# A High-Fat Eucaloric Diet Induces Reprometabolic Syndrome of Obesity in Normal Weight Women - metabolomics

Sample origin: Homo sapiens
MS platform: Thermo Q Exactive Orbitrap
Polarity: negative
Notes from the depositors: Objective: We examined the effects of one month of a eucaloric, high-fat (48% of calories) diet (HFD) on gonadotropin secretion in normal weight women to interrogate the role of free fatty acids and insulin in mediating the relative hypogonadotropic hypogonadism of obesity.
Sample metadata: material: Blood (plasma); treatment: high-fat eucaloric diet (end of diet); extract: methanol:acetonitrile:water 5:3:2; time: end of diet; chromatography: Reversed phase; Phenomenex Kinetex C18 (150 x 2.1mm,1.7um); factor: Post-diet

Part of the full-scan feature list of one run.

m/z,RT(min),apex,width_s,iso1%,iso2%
264.952,0.52,3.0e5,2,-,-
951.158,0.52,3.0e5,2,39,-
486.061,0.52,2.9e5,2,55,-
354.994,0.52,2.6e5,4,-,-
411.020,0.52,2.5e5,2,-,-
605.144,0.52,2.4e5,2,-,-
231.062,0.52,2.4e5,4,-,-
913.213,0.52,2.0e5,2,-,-
969.131,0.52,2.0e5,3,-,-
446.966,0.52,1.9e5,3,-,-
719.092,0.52,1.8e5,2,-,-
229.047,0.52,1.4e5,2,-,-
323.001,0.52,1.3e5,3,-,-
129.066,0.52,7.5e4,2,-,-
247.094,0.52,3.2e5,3,-,-
661.065,0.52,2.5e5,3,50,93
207.014,0.52,2.3e5,4,-,-
320.012,0.52,2.3e5,3,-,-
157.522,0.52,2.2e5,1,-,-
98.965,0.52,2.0e5,3,-,-
263.010,0.52,1.8e5,4,-,-
144.029,0.52,1.1e5,7,-,-
283.043,0.52,1.1e5,2,-,-
254.982,0.52,1.0e5,4,-,-
141.066,0.53,4.0e5,7,-,-
132.953,0.53,4.0e5,4,-,-
117.018,0.53,3.5e5,3,-,-
170.832,0.53,3.3e5,3,-,-
402.954,0.53,3.2e5,3,-,-
184.985,0.53,2.6e5,3,-,-
168.835,0.53,2.1e5,3,-,-
757.042,0.53,1.9e5,3,-,-
426.022,0.53,1.7e5,2,-,-
391.009,0.53,1.7e5,3,-,-
352.015,0.53,1.6e5,4,-,-
176.992,0.53,1.5e5,3,-,-
206.860,0.53,1.5e5,2,-,-
172.830,0.53,1.4e5,3,-,-
420.927,0.53,1.3e5,2,-,-
775.015,0.53,1.3e5,3,-,-
476.084,0.53,1.2e5,3,-,-
545.105,0.53,1.2e5,3,-,-
386.977,0.53,1.1e5,2,-,-
180.498,0.53,1.0e5,4,-,-
741.065,0.53,1.0e5,2,-,-
404.952,0.53,9.8e4,3,-,-
78.971,0.53,9.6e4,2,-,-
154.898,0.53,9.6e4,2,-,-
563.116,0.53,8.8e4,3,-,-
430.989,0.53,8.5e4,2,-,-
351.013,0.53,3.9e5,5,-,-
378.019,0.53,2.9e5,2,-,-
145.049,0.53,1.5e5,2,-,-
194.936,0.53,1.2e5,2,-,-
98.973,0.53,1.1e5,4,-,-
163.024,0.54,1.1e5,3,-,-
80.024,0.54,7.1e4,4,-,-
148.863,0.54,4.1e5,3,-,-
206.869,0.54,4.0e5,3,-,-
444.982,0.54,3.9e5,3,-,-
411.031,0.54,3.6e5,3,29,-
194.946,0.54,3.1e5,2,-,-
208.867,0.54,2.6e5,3,-,-
772.008,0.54,1.6e5,2,-,-
692.006,0.54,1.2e5,2,-,-
710.010,0.54,1.0e5,2,-,-
386.989,0.54,9.8e4,3,-,-
727.980,0.54,8.3e4,4,-,-
368.985,0.55,1.9e5,4,-,-
176.935,0.55,1.4e5,3,-,-
441.973,0.55,1.3e5,2,-,-
445.979,0.55,1.1e5,2,-,-
190.038,0.55,7.6e4,3,-,-
786.975,0.55,6.1e4,3,-,-
300.005,0.55,3.4e5,5,-,-
111.019,0.55,3.1e5,8,-,-
256.016,0.55,2.7e5,3,-,-
106.921,0.55,2.3e5,2,-,-
174.946,0.55,2.2e5,3,-,-
102.018,0.55,2.1e5,8,-,-
331.481,0.55,2.1e5,2,-,-
147.029,0.55,2.0e5,6,-,-
460.993,0.55,1.8e5,3,-,-
200.973,0.55,1.6e5,4,-,-
209.030,0.55,1.6e5,5,-,-
129.029,0.55,1.5e5,8,-,-
156.983,0.55,1.5e5,3,-,-
131.001,0.55,1.5e5,5,-,-
358.980,0.55,1.5e5,2,-,-
149.011,0.55,1.4e5,4,-,-
161.841,0.55,1.3e5,3,-,-
193.035,0.55,1.3e5,4,-,-
351.978,0.55,1.3e5,4,-,-
357.982,0.55,1.3e5,2,-,-
159.844,0.55,1.3e5,2,-,-
177.859,0.55,1.2e5,4,-,-
384.484,0.55,1.2e5,2,-,-
172.027,0.55,1.1e5,4,-,-
155.045,0.55,1.0e5,9,-,-
447.982,0.55,9.0e4,2,-,-
